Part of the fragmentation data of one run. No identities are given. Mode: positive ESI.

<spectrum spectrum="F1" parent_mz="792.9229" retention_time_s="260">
<m_z>148.0012 208.0613 337.2529 338.2505 462.2678 463.2690 464.2715 480.2737 498.2877 499.2824 500.2149 516.2988 517.3067 518.2255 520.2719 538.2802 539.2766 560.2629</m_z>
<h>6 29 27 11 100 30 11 14 16 6 9 19 6 6 7 35 10 17</h>
</spectrum>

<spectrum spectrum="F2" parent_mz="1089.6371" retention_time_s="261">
<m_z>238.0722 255.2067 395.2908 462.2662 463.2686 480.2780 498.2867 502.2973 516.2977 517.3009 520.3082 521.3103 538.3188 556.3263 557.3326 574.3400 575.3456 964.6226</m_z>
<h>19 18 19 100 30 26 40 42 78 18 45 16 39 74 25 87 33 23</h>
</spectrum>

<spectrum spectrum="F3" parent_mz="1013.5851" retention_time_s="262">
<m_z>208.0614 209.0615 337.2510 338.2517 462.2666 463.2682 464.2660 480.2742 481.2766 498.2849 499.2880 516.2936 517.3061 518.3031</m_z>
<h>17 2 24 5 100 30 7 21 6 19 7 26 7 3</h>
</spectrum>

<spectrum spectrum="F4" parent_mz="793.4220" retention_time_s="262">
<m_z>208.0578 337.2480 339.2699 462.2653 463.2642 464.2700 480.2683 498.2829 499.2882 500.2293 516.2940 517.3127 518.2432 518.3124 520.2617 538.2822 539.2765 560.2610</m_z>
<h>23 27 6 100 22 7 13 10 7 14 26 11 8 6 12 45 13 25</h>
</spectrum>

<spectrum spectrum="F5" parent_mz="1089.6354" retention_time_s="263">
<m_z>238.0729 255.2102 337.2506 395.2943 462.2682 463.2715 480.2771 498.2876 502.2982 516.2999 517.3058 520.3083 538.3165 556.3293 557.3331 574.3416 575.3441 964.6179</m_z>
<h>25 18 16 23 100 26 28 34 39 75 20 36 39 71 20 82 24 18</h>
</spectrum>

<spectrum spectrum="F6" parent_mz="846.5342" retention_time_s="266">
<m_z>208.0208 208.0642 213.1650 337.2099 337.2501 338.2551 462.2647 463.2693 464.2698 471.3093 480.2749 498.3003 499.2976 502.2552 502.2839 516.2996 517.3058 618.3014</m_z>
<h>7 52 10 9 34 10 100 24 13 12 10 13 8 7 7 11 10 11</h>
</spectrum>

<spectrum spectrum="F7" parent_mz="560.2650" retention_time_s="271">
<m_z>126.0173 153.0486 159.1180 213.1551 225.1627 255.2145 280.1452 345.1564 363.3171 379.3033 433.3318 440.3688 445.1820 453.1421 505.2917 523.3504 560.2653</m_z>
<h>3 2 3 3 3 3 3 2 3 3 3 3 3 3 3 3 100</h>
</spectrum>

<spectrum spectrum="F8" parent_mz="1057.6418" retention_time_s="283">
<m_z>238.0735 250.1111 316.1573 379.2898 397.3075 464.2809 465.2859 482.2887 504.3111 505.3174 506.3181 522.3203 523.2639 523.3254 540.3315 541.3363 544.2595 558.3509</m_z>
<h>6 7 6 10 12 48 16 9 100 37 11 39 5 16 40 22 9 12</h>
</spectrum>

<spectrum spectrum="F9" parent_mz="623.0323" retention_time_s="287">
<m_z>287.9472 289.9424 291.9369 329.9550 331.9536 351.9596 353.9496 393.9686 413.9770 415.9701 455.9850 457.9861 475.9971 477.9892 540.0040 541.0088 558.0176 623.0311</m_z>
<h>8 7 6 6 12 8 6 22 16 14 22 8 25 40 100 12 37 89</h>
</spectrum>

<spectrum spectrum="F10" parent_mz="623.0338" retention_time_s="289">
<m_z>274.9286 289.9424 329.9568 331.9520 351.9611 393.9699 395.9662 413.9746 415.9713 455.9864 457.9852 475.9913 477.9885 478.9874 540.0068 541.0059 558.0173 623.0332</m_z>
<h>6 8 6 15 10 23 7 14 19 22 9 24 43 7 100 14 41 93</h>
</spectrum>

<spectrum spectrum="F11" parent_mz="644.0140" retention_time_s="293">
<m_z>123.1162 188.0844 206.0964 213.1554 223.1279 282.2682 283.2720 300.2934 318.2979 319.3028 360.3024 444.3365 462.3340 463.3466 480.3534 572.2731 642.4126 644.0112</m_z>
<h>5 7 11 5 4 17 5 37 100 29 11 12 7 5 10 7 10 6</h>
</spectrum>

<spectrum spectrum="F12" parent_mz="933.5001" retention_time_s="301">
<m_z>167.0310 197.0428 274.0908 275.0945 282.2780 292.0996 300.2894 318.2978 319.3014 320.3019 360.3077 444.3330 462.3420 480.3521 481.3573 642.4035 643.4100 933.5041</m_z>
<h>5 4 30 4 4 9 10 100 21 3 6 3 3 32 11 22 8 15</h>
</spectrum>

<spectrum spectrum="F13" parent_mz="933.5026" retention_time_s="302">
<m_z>167.0329 274.0898 275.0933 282.2777 292.1008 300.2864 301.2915 318.2982 319.3018 320.3055 360.3080 444.3340 462.3404 480.3498 481.3553 642.4069 643.4059 933.5078</m_z>
<h>4 29 3 5 9 11 3 100 19 3 5 3 3 29 8 16 7 11</h>
</spectrum>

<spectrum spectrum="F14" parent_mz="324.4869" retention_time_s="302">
<m_z>97.0175 153.0670 167.0023 169.0918 171.0145 174.9881 204.0871 215.0245 228.0858 229.0971 233.0370 237.0230 238.1679 251.0242 251.0464 282.2711 307.2472 318.2967</m_z>
<h>30 31 16 16 17 15 23 60 25 21 100 19 16 35 27 18 18 20</h>
</spectrum>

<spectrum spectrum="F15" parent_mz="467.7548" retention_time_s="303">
<m_z>121.0248 167.0317 184.0557 197.0426 213.1653 214.0694 253.1861 255.2094 274.0898 282.2778 283.2380 285.1817 300.2865 318.2972 319.2968 395.2943 396.2977 413.3025</m_z>
<h>40 32 23 42 15 16 31 23 37 43 31 15 32 100 20 53 16 69</h>
</spectrum>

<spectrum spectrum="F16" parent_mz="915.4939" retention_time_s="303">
<m_z>167.0322 252.2708 264.2664 265.2675 266.2814 274.0891 275.0954 282.2761 283.2817 292.1010 300.2867 324.2862 426.3222 444.3293 462.3425 624.3991 625.3992 915.5016</m_z>
<h>3 4 21 6 3 32 4 100 23 10 12 3 4 10 12 7 3 7</h>
</spectrum>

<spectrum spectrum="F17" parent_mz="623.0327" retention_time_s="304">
<m_z>282.2757 289.9418 290.9206 331.9518 351.9586 353.9561 393.9689 395.9680 413.9722 415.9694 455.9856 457.9845 475.9922 477.9888 540.0073 541.0097 558.0168 623.0313</m_z>
<h>12 9 6 11 10 6 28 6 15 13 22 9 27 42 100 11 37 98</h>
</spectrum>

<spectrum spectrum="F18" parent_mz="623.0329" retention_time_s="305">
<m_z>289.9402 290.9228 291.9368 331.9537 351.9630 353.9604 393.9682 395.9691 413.9763 415.9733 455.9838 457.9837 475.9962 477.9885 540.0068 541.0037 558.0115 623.0334</m_z>
<h>8 6 5 8 8 6 22 5 17 12 20 5 18 40 100 9 32 78</h>
</spectrum>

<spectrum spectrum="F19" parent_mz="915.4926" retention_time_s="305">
<m_z>167.0333 232.0755 256.0797 264.2663 265.2685 274.0916 275.0913 282.2774 283.2805 292.1080 300.2899 444.3326 445.3329 462.3469 463.3241 606.3663 624.4000 625.4122</m_z>
<h>3 3 3 26 5 35 4 100 19 9 16 11 4 10 3 3 9 3</h>
</spectrum>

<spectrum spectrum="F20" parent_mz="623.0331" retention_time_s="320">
<m_z>269.9362 289.9378 290.9294 291.9360 331.9526 351.9578 373.9613 393.9689 413.9753 415.9759 455.9845 457.9845 475.9982 477.9875 540.0043 541.0110 558.0145 623.0342</m_z>
<h>6 7 6 6 15 9 6 25 15 16 24 8 22 41 100 14 35 98</h>
</spectrum>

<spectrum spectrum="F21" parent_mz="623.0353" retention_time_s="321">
<m_z>287.9485 289.9420 291.9323 329.9594 331.9519 333.9453 351.9593 393.9723 413.9711 415.9701 455.9854 457.9863 475.9972 477.9902 540.0060 541.0109 558.0159 623.0310</m_z>
<h>5 7 6 5 12 6 8 25 13 15 25 7 21 32 100 12 36 87</h>
</spectrum>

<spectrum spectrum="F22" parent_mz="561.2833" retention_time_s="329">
<m_z>102.9888 121.1045 126.0210 130.0416 142.9337 148.0003 175.1490 201.1714 215.1786 272.2112 380.1651 381.3173 441.3354 506.3330 526.2998 527.3332 528.3137 561.2872</m_z>
<h>7 8 12 9 100 52 8 9 14 7 6 15 17 13 13 7 37 25</h>
</spectrum>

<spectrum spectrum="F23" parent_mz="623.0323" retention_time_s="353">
<m_z>289.9399 331.9526 349.9658 351.9621 353.9523 373.9613 393.9679 413.9759 415.9747 455.9881 457.9838 475.9939 477.9875 478.9997 540.0061 541.0060 558.0149 623.0341</m_z>
<h>8 11 5 8 5 6 23 14 16 18 7 21 34 5 100 12 34 90</h>
</spectrum>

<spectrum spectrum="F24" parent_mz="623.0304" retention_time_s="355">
<m_z>287.9418 289.9309 331.9520 333.9472 351.9562 352.9435 393.9677 413.9739 415.9702 455.9871 457.9722 475.9972 477.9890 540.0039 541.0116 558.0133 602.0304 623.0338</m_z>
<h>6 5 16 5 12 5 18 16 15 18 7 21 39 100 15 29 6 87</h>
</spectrum>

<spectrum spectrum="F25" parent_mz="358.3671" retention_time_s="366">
<m_z>95.0834 96.9882 102.0685 105.0297 107.0874 117.0577 119.0473 137.0589 265.2590 314.3427 340.3456 358.3622</m_z>
<h>4 4 5 5 4 5 4 4 4 7 14 100</h>
</spectrum>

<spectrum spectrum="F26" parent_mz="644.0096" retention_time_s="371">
<m_z>120.0723 122.0573 126.0168 140.0629 152.0675 170.0753 188.0907 206.1017 220.0387 294.0773 341.2029 341.2451 341.3009 342.2978 471.2817 542.3232 543.3352 560.3339</m_z>
<h>5 7 5 12 12 8 35 20 13 9 7 6 100 21 6 6 9 14</h>
</spectrum>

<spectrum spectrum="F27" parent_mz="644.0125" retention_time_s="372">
<m_z>122.0578 123.0588 140.0696 152.0705 170.0747 188.0888 189.0862 206.0992 215.1454 220.0275 276.0739 294.0808 341.2316 341.3028 342.2879 349.0571 471.2668 560.3318</m_z>
<h>6 6 9 11 11 59 8 14 6 8 11 11 8 100 12 8 6 11</h>
</spectrum>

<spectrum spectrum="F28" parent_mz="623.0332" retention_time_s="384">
<m_z>184.0740 245.9345 289.9445 291.9411 331.9509 333.9473 351.9590 353.9494 393.9688 413.9748 415.9681 455.9860 475.9951 477.9874 540.0063 541.0039 558.0159 623.0353</m_z>
<h>8 9 12 11 16 8 13 7 25 20 20 28 21 50 93 12 40 100</h>
</spectrum>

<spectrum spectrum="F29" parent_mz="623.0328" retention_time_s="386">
<m_z>289.9459 309.9445 331.9492 351.9572 353.9547 373.9541 393.9662 395.9580 413.9756 415.9730 455.9871 457.9852 476.0006 477.9796 540.0073 541.0096 558.0142 623.0298</m_z>
<h>7 7 12 12 7 6 31 10 17 20 24 7 21 34 100 12 38 89</h>
</spectrum>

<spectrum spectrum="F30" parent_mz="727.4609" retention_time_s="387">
<m_z>104.1009 154.0997 173.0920 184.0715 203.0035 339.2746 371.2278 403.3000 542.4565 542.4807 546.2832 666.5094 725.4309 727.4594</m_z>
<h>2 1 1 8 2 1 1 1 2 2 1 1 1 100</h>
</spectrum>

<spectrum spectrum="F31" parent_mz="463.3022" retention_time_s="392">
<m_z>98.9774 123.0781 127.0320 184.0601 186.0880 188.0691 199.0940 211.0590 294.3114 295.3125 312.3217 337.1457 338.1432 385.2867 392.2887 463.3021</m_z>
<h>3 2 3 2 2 3 3 2 42 5 7 3 2 2 3 100</h>
</spectrum>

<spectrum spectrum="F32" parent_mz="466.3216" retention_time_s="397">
<m_z>136.0660 155.0049 191.0760 204.0524 294.2536 294.3103 295.3116 296.3063 311.2961 312.3272 313.3286 368.3658 392.2637 392.3115 448.3105 463.2966 464.2351 464.2967</m_z>
<h>9 18 6 13 6 100 27 6 14 34 8 6 8 9 10 21 6 18</h>
</spectrum>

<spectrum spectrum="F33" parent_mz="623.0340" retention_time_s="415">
<m_z>269.9350 287.9467 291.9367 331.9478 351.9606 352.9524 393.9718 395.9629 413.9789 415.9738 455.9861 475.9904 477.9844 478.9871 540.0042 541.0082 558.0182 623.0358</m_z>
<h>6 7 7 16 10 6 23 6 11 15 22 22 41 6 100 12 30 98</h>
</spectrum>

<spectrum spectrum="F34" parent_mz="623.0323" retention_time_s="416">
<m_z>289.9431 331.9561 333.9469 351.9600 352.9427 373.9633 393.9696 413.9771 415.9739 455.9888 457.9702 475.9992 477.9845 539.9153 540.0043 541.0058 558.0155 623.0318</m_z>
<h>8 16 7 12 6 7 19 14 11 28 7 14 35 9 100 20 34 88</h>
</spectrum>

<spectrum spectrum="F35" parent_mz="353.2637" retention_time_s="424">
<m_z>124.9951 183.0566 184.0701 185.0766 264.2140 264.2683 265.2420 279.2542</m_z>
<h>8 5 100 9 10 43 11 6</h>
</spectrum>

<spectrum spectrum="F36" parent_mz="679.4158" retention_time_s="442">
<m_z>107.0732 121.0950 135.9876 182.9731 184.0713 267.1210 379.2579 478.3326 677.3961 679.4191</m_z>
<h>3 3 3 3 17 4 3 3 4 100</h>
</spectrum>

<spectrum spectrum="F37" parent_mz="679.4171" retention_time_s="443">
<m_z>135.0052 175.0344 184.0739 200.9263 200.9578 226.9548 472.2737 679.4083</m_z>
<h>6 5 15 5 6 6 5 100</h>
</spectrum>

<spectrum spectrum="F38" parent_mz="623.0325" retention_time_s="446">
<m_z>287.9359 290.9226 331.9612 351.9608 373.9710 393.9691 413.9781 415.9700 455.9858 457.9839 475.9924 477.9905 478.9869 540.0035 541.0075 558.0152 621.3699 623.0297</m_z>
<h>7 7 7 13 8 28 16 20 18 11 27 42 8 100 12 36 9 86</h>
</spectrum>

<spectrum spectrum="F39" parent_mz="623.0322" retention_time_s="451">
<m_z>269.9316 287.9489 289.9453 331.9527 333.9424 349.9699 351.9547 353.9577 393.9678 413.9750 415.9734 455.9897 475.9955 477.9922 540.0093 541.0001 558.0133 623.0329</m_z>
<h>8 9 10 13 9 9 13 9 32 16 16 25 22 45 100 15 31 68</h>
</spectrum>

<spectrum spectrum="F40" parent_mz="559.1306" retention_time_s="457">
<m_z>223.0533 224.0528 225.0410 227.0165 227.0467 272.9388 285.0135 285.9893 286.9918 288.0042 299.0594 300.0556 301.0562 356.0796 357.0670 374.1074 474.3097 559.1292</m_z>
<h>4 2 8 3 2 2 2 2 2 2 3 2 2 3 5 2 2 100</h>
</spectrum>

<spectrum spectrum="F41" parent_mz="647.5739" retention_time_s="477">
<m_z>134.9959 140.0683 184.0738 202.1295 647.5659</m_z>
<h>7 4 5 7 100</h>
</spectrum>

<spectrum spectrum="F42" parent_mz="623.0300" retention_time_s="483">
<m_z>274.9358 291.9356 311.9442 331.9538 351.9621 393.9679 413.9806 415.9567 455.9898 457.9587 475.9260 475.9901 477.9910 540.0053 540.9802 541.0095 558.0231 623.0282</m_z>
<h>8 10 8 10 9 22 14 12 24 8 7 24 40 100 10 8 23 89</h>
</spectrum>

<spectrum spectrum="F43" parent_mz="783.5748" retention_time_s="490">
<m_z>146.9772 184.0707 185.0706 301.1365 393.2951 394.2968 413.2627 414.2663</m_z>
<h>5 100 3 2 27 7 14 4</h>
</spectrum>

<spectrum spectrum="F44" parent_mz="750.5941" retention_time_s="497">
<m_z>111.0694 133.1011 158.9651 184.0694 184.8880 185.0712 200.9504 226.9597 264.2679 357.2173 360.3160 413.1482 413.2647 414.2568 415.2664 441.2406 554.5880 606.5551</m_z>
<h>3 3 3 96 5 10 6 4 4 4 3 4 100 28 7 3 3 6</h>
</spectrum>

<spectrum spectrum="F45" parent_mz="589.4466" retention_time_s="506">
<m_z>175.0351 184.8865 195.0929 199.0788 252.8669 270.1016 396.1913 463.2829 587.4662 589.4449</m_z>
<h>8 8 17 6 7 6 5 6 6 100</h>
</spectrum>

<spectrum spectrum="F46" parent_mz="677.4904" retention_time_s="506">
<m_z>139.1009 184.0697 200.9485 243.0719 336.9280 357.1872 422.2162 560.2657 675.3842 677.4973</m_z>
<h>5 28 17 6 5 12 5 5 5 100</h>
</spectrum>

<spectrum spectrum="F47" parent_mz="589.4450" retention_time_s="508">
<m_z>159.0106 188.0586 188.0794 199.0878 200.9435 216.9226 252.8711 335.1918 335.2281 337.1638 422.3511 587.3881 587.5558 589.4464</m_z>
<h>5 5 5 6 8 5 7 5 4 5 5 5 6 100</h>
</spectrum>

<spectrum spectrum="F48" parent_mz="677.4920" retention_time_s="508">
<m_z>137.1265 175.1492 184.0387 184.0704 200.9497 215.1729 233.2061 252.8623 261.2578 280.0041 308.2268 336.9365 369.3102 369.3493 410.7581 421.2023 675.5956 677.4976</m_z>
<h>6 6 8 21 46 9 5 7 7 6 13 6 6 7 6 6 6 100</h>
</spectrum>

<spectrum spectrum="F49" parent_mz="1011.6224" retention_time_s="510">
<m_z>134.9927 200.9564 226.9526 352.9067 733.4078 738.4591 804.5232 808.5900 832.4257 1009.5300 1011.6234</m_z>
<h>4 6 6 5 5 5 5 5 5 4 100</h>
</spectrum>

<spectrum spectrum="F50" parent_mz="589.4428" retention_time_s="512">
<m_z>184.8788 184.9024 185.8858 199.0972 200.9488 216.9062 250.1767 252.8757 514.3198 589.4425</m_z>
<h>11 5 5 5 7 4 7 7 5 100</h>
</spectrum>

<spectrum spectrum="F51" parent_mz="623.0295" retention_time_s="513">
<m_z>289.9368 290.9199 291.9374 331.9508 351.9508 353.9206 354.9495 393.9551 413.9773 415.9705 455.9853 457.9932 475.9922 477.9814 540.0028 541.0055 558.0151 623.0292</m_z>
<h>11 9 11 15 12 9 9 22 21 21 25 10 23 41 100 19 46 99</h>
</spectrum>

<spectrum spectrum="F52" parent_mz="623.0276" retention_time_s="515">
<m_z>212.9094 290.9246 311.9492 331.9521 351.9590 373.9679 393.9734 413.9754 415.9686 455.9904 457.9863 475.9633 475.9955 477.9872 540.0084 541.0092 558.0084 623.0353</m_z>
<h>7 7 7 16 11 7 27 14 17 21 9 9 19 41 100 11 27 71</h>
</spectrum>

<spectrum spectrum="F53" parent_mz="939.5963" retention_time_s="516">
<m_z>184.0717 200.9492 301.1732 661.4185 804.5033 937.4803 937.5829 939.5948</m_z>
<h>1 1 1 1 1 1 2 100</h>
</spectrum>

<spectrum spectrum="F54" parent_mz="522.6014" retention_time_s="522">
<m_z>135.0068 158.9639 169.0509 182.9027 184.8828 216.9201 225.0269 252.8800 254.2793 268.2961 270.3183 296.3326 298.3408 481.3435</m_z>
<h>21 28 18 20 100 22 19 21 25 17 31 20 31 16</h>
</spectrum>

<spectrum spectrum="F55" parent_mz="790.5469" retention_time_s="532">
<m_z>120.9597 158.9708 164.0038 184.0704 185.0746 192.9442 216.9221 243.9397 267.2635 341.3052 605.5381 606.5760 649.4681 649.5136 650.5247 651.5276 747.5071 790.5361</m_z>
<h>5 3 13 100 4 3 7 3 3 6 8 7 4 7 7 10 4 5</h>
</spectrum>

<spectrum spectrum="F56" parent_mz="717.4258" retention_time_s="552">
<m_z>134.0168 193.1251 218.9220 226.9494 228.1467 243.1376 244.9870 441.1580 441.2133 442.2282 497.1990 497.2753 498.2790 499.2782 516.2574 539.3317 715.5492</m_z>
<h>5 5 7 13 5 6 6 5 12 6 10 100 45 12 5 5 9</h>
</spectrum>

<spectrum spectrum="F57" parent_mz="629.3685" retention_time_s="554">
<m_z>158.9632 162.0436 179.0721 200.9509 226.9509 242.8485 252.8699 317.1577 325.2195 345.1743 625.5505 627.4509 629.3699</m_z>
<h>5 2 2 3 4 2 2 2 2 3 3 2 100</h>
</spectrum>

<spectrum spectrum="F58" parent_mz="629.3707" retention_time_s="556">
<m_z>156.9822 158.9660 160.0266 162.0485 218.9146 226.9510 285.0083 317.1640 319.2004 340.3732 571.4215 629.3646</m_z>
<h>8 9 6 6 5 17 5 19 5 6 8 100</h>
</spectrum>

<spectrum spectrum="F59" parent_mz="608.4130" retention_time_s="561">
<m_z>129.9763 132.9825 134.9999 158.9634 177.0547 200.9483 247.1279 269.8070 270.9774 336.9287 457.2548 565.9647 569.3805 570.3849 608.4204</m_z>
<h>3 4 5 6 3 17 2 3 5 3 5 2 11 6 100</h>
</spectrum>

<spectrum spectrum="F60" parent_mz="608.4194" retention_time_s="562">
<m_z>128.9524 200.9503 270.9475 270.9781 397.1782 569.3467 569.3812 605.4929 608.4158</m_z>
<h>8 42 8 5 5 6 7 8 100</h>
</spectrum>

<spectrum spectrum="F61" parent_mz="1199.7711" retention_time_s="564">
<m_z>527.2971 731.4041 1197.2329 1197.7285 1197.7849 1199.7731</m_z>
<h>2 2 2 6 5 100</h>
</spectrum>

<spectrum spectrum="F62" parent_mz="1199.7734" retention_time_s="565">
<m_z>219.1655 262.1993 620.2614 731.2957 731.4232 732.4438 750.3405 900.6156 921.5726 1197.7023 1197.7629 1199.7711</m_z>
<h>1 1 1 1 1 1 1 1 1 2 4 100</h>
</spectrum>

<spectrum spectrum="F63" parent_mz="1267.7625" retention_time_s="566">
<m_z>359.0430 1197.3165 1199.7782 1200.6018 1200.7682 1201.6143 1201.7823 1202.6927 1202.7958</m_z>
<h>5 7 100 7 87 6 40 6 12</h>
</spectrum>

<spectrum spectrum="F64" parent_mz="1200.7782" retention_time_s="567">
<m_z>416.0274 1197.7301 1197.7666 1197.8074 1198.7535 1200.7806</m_z>
<h>3 6 8 7 12 100</h>
</spectrum>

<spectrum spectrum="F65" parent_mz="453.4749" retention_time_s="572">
<m_z>158.9580 184.8843 186.2179 214.2201 214.2504 215.2176 215.2597 242.2814 243.2820 285.2809 453.4792</m_z>
<h>3 8 31 5 39 3 6 28 6 4 100</h>
</spectrum>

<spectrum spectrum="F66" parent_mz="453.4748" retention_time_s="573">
<m_z>135.1206 186.1810 186.2176 187.2192 214.2149 214.2493 215.2565 216.9228 242.2870 243.2621 243.2878 453.4765</m_z>
<h>4 9 54 6 8 28 5 5 46 5 4 100</h>
</spectrum>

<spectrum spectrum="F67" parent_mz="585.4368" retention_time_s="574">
<m_z>134.9898 176.0569 216.9219 226.9477 347.2513 486.3846 529.3885 530.3977 541.3723</m_z>
<h>32 35 50 100 33 42 51 33 37</h>
</spectrum>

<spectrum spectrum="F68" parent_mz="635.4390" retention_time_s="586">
<m_z>158.9637 226.9440 228.0933 228.1144 229.1125 243.1301 244.1352 294.9282 564.3478 579.3470 620.4108 621.4365 635.4446</m_z>
<h>21 21 10 7 9 31 14 5 5 5 15 5 100</h>
</spectrum>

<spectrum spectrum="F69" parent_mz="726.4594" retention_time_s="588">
<m_z>685.4316 686.4355 687.4380</m_z>
<h>100 45 10</h>
</spectrum>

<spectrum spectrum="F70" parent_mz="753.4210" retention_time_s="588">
<m_z>216.9128 226.9578 495.2632 496.2702 551.3289 552.3107 607.3983 615.4728 663.4453 685.4333 686.2454 686.3365 686.4416 687.3591 687.4413 703.4403 727.4618</m_z>
<h>2 4 4 3 3 3 3 2 3 100 4 9 40 2 13 4 2</h>
</spectrum>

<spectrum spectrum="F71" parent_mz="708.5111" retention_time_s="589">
<m_z>200.9489 226.9548 439.1990 495.1804 495.2624 496.2089 496.2723 497.2664 551.3244 552.2363 552.3261 607.3156 607.3867 608.3969 609.4044 663.4473 664.4056 664.4525</m_z>
<h>11 7 18 19 85 10 23 11 100 9 20 19 68 28 15 33 9 19</h>
</spectrum>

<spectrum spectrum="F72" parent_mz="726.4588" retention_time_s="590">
<m_z>685.4310 686.4342 687.4384</m_z>
<h>100 44 11</h>
</spectrum>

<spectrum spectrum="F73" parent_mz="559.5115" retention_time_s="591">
<m_z>158.9608 200.9490 216.9081 226.9441 256.9363 258.9792 295.0838 299.1240 557.5705 559.5115</m_z>
<h>9 6 10 6 3 3 3 3 6 100</h>
</spectrum>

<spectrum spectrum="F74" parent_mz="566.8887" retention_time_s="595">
<m_z>158.9612 165.1660 200.9518 226.9510 252.2629 264.2646 265.2604 282.2769 284.3008 292.3019 294.9143 294.9426 546.2866</m_z>
<h>63 6 6 71 24 100 17 26 6 5 7 6 5</h>
</spectrum>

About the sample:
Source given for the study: animalia
MS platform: maXis
Preparation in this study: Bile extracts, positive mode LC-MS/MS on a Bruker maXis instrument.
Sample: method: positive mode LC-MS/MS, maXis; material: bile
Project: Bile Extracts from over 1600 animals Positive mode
